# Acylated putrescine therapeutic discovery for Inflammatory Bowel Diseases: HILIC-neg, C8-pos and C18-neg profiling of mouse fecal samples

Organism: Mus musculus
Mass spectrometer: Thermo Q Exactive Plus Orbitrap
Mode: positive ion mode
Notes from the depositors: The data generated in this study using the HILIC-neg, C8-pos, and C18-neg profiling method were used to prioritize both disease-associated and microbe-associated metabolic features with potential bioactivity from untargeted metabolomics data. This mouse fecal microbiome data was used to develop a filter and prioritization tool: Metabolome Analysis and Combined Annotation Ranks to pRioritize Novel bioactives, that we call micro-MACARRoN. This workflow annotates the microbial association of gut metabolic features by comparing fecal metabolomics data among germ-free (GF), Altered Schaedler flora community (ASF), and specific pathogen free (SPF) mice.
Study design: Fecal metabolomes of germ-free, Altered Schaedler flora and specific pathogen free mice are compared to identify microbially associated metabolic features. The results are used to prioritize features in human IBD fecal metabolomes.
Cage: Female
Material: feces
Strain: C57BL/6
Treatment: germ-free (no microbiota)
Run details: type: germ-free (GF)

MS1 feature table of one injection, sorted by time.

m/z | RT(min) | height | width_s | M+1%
708.542 | 5.17 | 5.3e5 | 2 | -
770.017 | 5.17 | 5.2e5 | 5 | 100
513.681 | 5.17 | 3.5e5 | 4 | -
466.300 | 5.17 | 3.4e5 | 2 | -
662.500 | 5.17 | 3.3e5 | 2 | -
711.545 | 5.17 | 2.8e5 | 1 | -
393.278 | 5.18 | 6.4e5 | 6 | -
700.589 | 5.18 | 4.9e5 | 2 | -
723.555 | 5.18 | 4.0e5 | 2 | -
1025.840 | 5.18 | 3.5e5 | 1 | -
484.274 | 5.18 | 3.5e5 | 2 | -
359.315 | 5.18 | 2.7e5 | 12 | -
399.326 | 5.18 | 2.6e5 | 2 | -
418.314 | 5.18 | 2.5e5 | 1 | -
629.452 | 5.18 | 9.2e5 | 5 | -
651.967 | 5.18 | 7.9e5 | 6 | -
673.980 | 5.18 | 7.3e5 | 5 | -
381.299 | 5.18 | 6.0e5 | 3 | -
484.347 | 5.18 | 4.0e5 | 1 | -
499.023 | 5.18 | 2.9e5 | 5 | -
482.361 | 5.19 | 7.9e5 | 3 | 40
460.279 | 5.19 | 7.7e5 | 3 | -
376.313 | 5.19 | 5.7e5 | 2 | -
1065.865 | 5.19 | 3.6e5 | 2 | -
332.307 | 5.20 | 1.3e6 | 2 | -
353.284 | 5.20 | 8.1e5 | 3 | -
1024.838 | 5.20 | 6.4e5 | 2 | -
607.439 | 5.20 | 6.3e5 | 3 | -
680.486 | 5.20 | 3.1e5 | 2 | -
429.252 | 5.20 | 2.9e5 | 2 | -
370.298 | 5.20 | 3.8e5 | 2 | -
370.243 | 5.21 | 9.4e5 | 2 | -
548.371 | 5.21 | 7.9e5 | 4 | -
655.335 | 5.21 | 6.9e5 | 1 | -
713.510 | 5.21 | 1.3e6 | 7 | -
629.953 | 5.21 | 7.7e5 | 6 | -
326.306 | 5.22 | 9.8e5 | 3 | -
583.324 | 5.23 | 1.2e6 | 2 | -
601.335 | 5.23 | 7.1e5 | 2 | -
413.306 | 5.25 | 1.3e6 | 5 | -
685.028 | 5.25 | 1.2e6 | 3 | -
1037.773 | 5.25 | 1.1e6 | 3 | -
289.274 | 5.25 | 1.0e6 | 3 | -
1031.799 | 5.25 | 8.7e5 | 6 | -
709.539 | 5.27 | 1.0e6 | 3 | -
1024.837 | 5.27 | 6.9e5 | 3 | -
527.317 | 5.28 | 6.0e5 | 4 | -
729.606 | 5.28 | 7.6e5 | 2 | -
650.538 | 5.29 | 7.6e5 | 2 | -
392.318 | 5.29 | 5.8e5 | 3 | -
736.454 | 5.29 | 4.8e5 | 3 | -
1025.840 | 5.30 | 5.0e5 | 2 | -
496.420 | 5.30 | 5.8e5 | 5 | -
444.216 | 5.30 | 4.9e5 | 3 | -
1055.808 | 5.31 | 6.5e5 | 4 | -
641.445 | 5.31 | 4.4e5 | 4 | -
376.313 | 5.31 | 4.2e5 | 3 | -
429.252 | 5.31 | 2.9e5 | 2 | -
482.324 | 5.31 | 5.5e5 | 5 | -
503.695 | 5.31 | 4.7e5 | 6 | -
584.473 | 5.31 | 4.4e5 | 3 | -
681.490 | 5.31 | 3.6e5 | 7 | -
353.237 | 5.31 | 2.9e5 | 3 | -
421.253 | 5.32 | 1.2e6 | 6 | -
397.273 | 5.32 | 8.2e5 | 4 | -
677.552 | 5.32 | 5.0e5 | 2 | -
358.284 | 5.32 | 4.8e5 | 5 | -
533.028 | 5.32 | 4.3e5 | 3 | 116
700.589 | 5.32 | 4.3e5 | 2 | -
539.038 | 5.32 | 4.0e5 | 5 | 67
678.555 | 5.32 | 3.6e5 | 2 | -
628.498 | 5.32 | 3.5e5 | 3 | -
494.331 | 5.32 | 3.4e5 | 2 | -
466.300 | 5.32 | 3.2e5 | 3 | -
370.299 | 5.32 | 3.1e5 | 4 | -
429.373 | 5.32 | 1.1e6 | 4 | 30
483.224 | 5.32 | 5.8e5 | 3 | -
540.447 | 5.32 | 4.6e5 | 3 | -
418.314 | 5.32 | 3.3e5 | 3 | -
737.608 | 5.33 | 4.7e5 | 3 | -
771.529 | 5.33 | 3.3e5 | 2 | -
1054.812 | 5.33 | 3.1e5 | 2 | -
414.322 | 5.33 | 2.6e5 | 2 | -
538.704 | 5.33 | 4.3e5 | 5 | -
747.027 | 5.33 | 3.6e5 | 4 | -
753.514 | 5.33 | 2.8e5 | 3 | -
422.257 | 5.33 | 2.6e5 | 4 | -
283.263 | 5.33 | 1.2e6 | 5 | 27
753.616 | 5.33 | 9.8e5 | 3 | 56
452.394 | 5.33 | 6.4e5 | 6 | -
605.405 | 5.33 | 5.1e5 | 5 | 38
364.342 | 5.33 | 4.2e5 | 2 | -
614.426 | 5.33 | 4.2e5 | 3 | -
518.371 | 5.33 | 3.7e5 | 5 | 107
533.381 | 5.33 | 2.5e5 | 2 | -
485.271 | 5.34 | 1.2e6 | 5 | 28
743.561 | 5.34 | 1.0e6 | 3 | 47
735.576 | 5.34 | 7.6e5 | 2 | 61
481.318 | 5.34 | 6.4e5 | 4 | -
645.396 | 5.34 | 5.2e5 | 4 | 51
